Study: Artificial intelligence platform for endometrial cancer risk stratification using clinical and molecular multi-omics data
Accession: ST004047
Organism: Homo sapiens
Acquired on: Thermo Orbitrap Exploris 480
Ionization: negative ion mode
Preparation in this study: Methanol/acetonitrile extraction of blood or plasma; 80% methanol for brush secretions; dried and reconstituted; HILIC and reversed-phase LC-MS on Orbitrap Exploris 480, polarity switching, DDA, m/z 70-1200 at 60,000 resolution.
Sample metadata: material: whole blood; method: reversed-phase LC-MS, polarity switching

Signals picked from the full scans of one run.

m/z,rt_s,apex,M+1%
478.398,585,1.8e6,-
453.289,585,7.2e5,-
423.384,586,1.9e6,33
297.280,586,1.4e6,-
280.114,586,7.5e5,-
455.353,586,7.4e5,-
766.501,586,6.7e5,-
389.309,586,5.9e5,-
508.304,586,5.9e6,30
774.506,587,3.0e6,47
871.533,587,1.3e6,51
522.320,587,1.0e6,-
640.478,587,7.6e5,66
365.267,587,7.0e5,-
477.395,588,4.3e6,-
771.517,588,4.2e6,49
96.960,588,4.1e6,-
200.859,588,1.7e6,-
223.028,588,1.4e6,-
621.509,588,1.4e6,42
141.003,588,1.1e6,-
196.854,588,1.0e6,-
207.878,588,9.8e5,-
162.914,588,8.9e5,-
593.550,588,8.2e5,-
126.905,588,7.9e5,-
1093.861,588,6.3e5,-
523.323,588,6.1e5,-
116.921,589,6.5e6,8
98.939,589,5.0e6,-
523.437,589,4.1e6,35
745.502,589,3.1e6,40
383.189,589,2.6e6,-
70.817,589,2.4e6,-
117.919,589,1.6e6,-
368.241,589,1.3e6,-
589.517,589,1.3e6,-
180.859,589,9.1e5,-
415.322,589,8.2e5,-
553.482,589,7.8e5,-
70.815,589,7.2e5,-
192.854,589,6.5e5,-
177.908,589,6.3e5,-
205.878,589,5.9e5,-
178.859,589,5.8e5,-
236.105,589,5.8e5,-
71.068,589,5.7e5,-
567.535,589,4.7e6,38
264.140,589,1.5e6,36
869.555,589,1.2e6,51
265.254,589,7.1e5,-
193.855,589,6.1e5,-
190.856,589,5.8e5,-
618.436,589,5.6e5,-
742.539,590,3.4e6,42
355.285,590,2.7e6,-
750.544,590,2.6e6,49
136.892,590,2.1e6,-
225.070,590,1.3e6,-
140.010,590,9.6e5,-
592.422,590,6.6e5,-
130.929,590,5.6e5,-
335.295,591,6.1e6,31
716.523,591,2.6e6,41
437.267,591,2.0e6,-
638.463,591,1.7e6,50
239.075,591,1.3e6,-
116.921,591,6.2e6,-
579.499,591,3.0e6,-
419.257,591,1.2e6,-
754.574,591,5.8e5,-
831.587,592,2.9e6,42
433.369,592,2.2e6,-
349.241,592,2.0e6,20
453.395,592,1.2e6,41
828.611,592,6.6e5,-
465.395,592,6.0e5,-
423.384,593,1.9e6,30
569.478,593,1.5e6,53
361.311,593,1.0e6,32
295.264,593,7.7e5,-
463.283,593,6.9e5,-
96.960,593,3.5e6,-
577.374,593,2.8e6,34
805.571,593,1.4e6,-
580.503,593,1.3e6,-
517.426,593,1.0e6,30
134.895,595,6.5e6,-
98.939,595,5.9e6,-
102.932,595,2.9e6,-
387.327,595,1.7e6,36
806.574,595,7.1e5,-
584.417,595,6.3e5,-
492.309,596,1.1e6,-
623.525,597,1.4e6,33
915.549,597,7.4e5,76
493.390,597,4.4e6,30
818.591,597,3.2e6,43
551.468,597,2.9e6,44
744.554,597,2.8e6,54
794.545,597,1.7e6,66
377.283,597,9.6e5,-
241.217,597,8.6e5,-
519.405,598,5.8e6,39
591.390,598,5.4e6,49
411.384,598,3.2e6,-
561.379,598,7.8e5,41
541.447,598,6.1e5,-
337.275,599,9.4e5,-
323.295,599,6.0e5,-
776.560,599,1.6e6,49
479.410,599,1.3e6,-
397.332,599,7.6e5,-
668.401,600,6.6e5,-
99.926,601,5.9e6,-
381.374,601,1.6e6,32
532.445,601,1.3e6,-
425.400,601,1.1e6,28
223.028,601,7.0e5,-
112.986,601,2.3e6,-
569.478,601,1.4e6,39
425.363,601,1.2e6,30
734.509,601,1.0e6,40
912.569,601,7.8e5,35
277.148,601,7.4e5,49
844.606,602,2.4e6,56
839.518,602,1.3e6,60
607.385,602,5.6e5,-
620.453,603,3.6e6,38
626.547,603,1.6e6,49
278.225,603,1.2e6,49
657.383,603,7.1e5,49
389.342,603,7.1e5,-
560.468,603,7.0e5,-
99.926,603,5.6e6,-
505.426,603,3.1e6,34
865.534,603,2.2e6,71
770.570,603,1.7e6,47
911.565,603,1.5e6,-
755.523,603,9.2e5,-
581.514,603,6.9e5,35
862.559,603,6.2e5,-
788.523,603,6.2e5,-
568.466,604,9.9e5,-
96.960,605,3.4e6,-
375.327,605,6.8e5,-
891.549,605,3.3e6,51
773.533,605,1.7e6,-
889.576,605,5.8e5,-
776.522,606,1.1e6,48
98.395,607,1.8e6,-
435.384,607,6.9e5,39
531.442,608,3.4e6,-
112.986,608,2.5e6,-
774.537,608,8.7e5,-
729.507,609,1.6e6,47
278.156,609,1.0e6,35
99.926,609,5.7e6,12
102.932,609,3.0e6,-
381.374,609,1.5e6,-
100.926,609,7.6e5,-
747.494,609,6.0e5,-
100.929,609,6.0e5,-
750.507,610,2.8e6,47
98.395,610,2.6e6,-
363.327,610,2.6e6,32
98.507,610,1.3e6,-
873.596,610,9.0e5,56
636.429,610,7.0e5,45
495.315,611,3.2e6,31
505.335,611,2.1e6,33
381.338,611,7.9e5,32
389.342,611,1.7e6,29
439.379,612,4.6e6,31
113.926,612,2.3e6,-
815.519,612,1.9e6,-
102.932,613,2.5e6,-
762.507,613,8.9e5,41
853.533,613,8.4e5,53
865.579,614,2.1e6,28
445.369,614,1.4e6,32
521.421,614,9.3e5,38
964.536,614,6.1e5,-
529.426,615,3.5e6,42
113.926,615,2.2e6,-
840.529,615,1.4e6,-
351.327,615,1.4e6,-
791.542,615,1.3e6,-
509.330,615,5.0e6,36
622.468,616,7.5e5,56
752.559,616,6.2e5,63
96.960,617,3.2e6,-
726.544,617,1.2e6,55
596.497,617,8.6e5,-
835.533,617,6.3e6,47
99.926,617,5.7e6,-
569.478,617,1.3e6,42
797.532,617,5.6e5,-
700.528,618,4.0e6,42
838.560,618,3.8e6,48
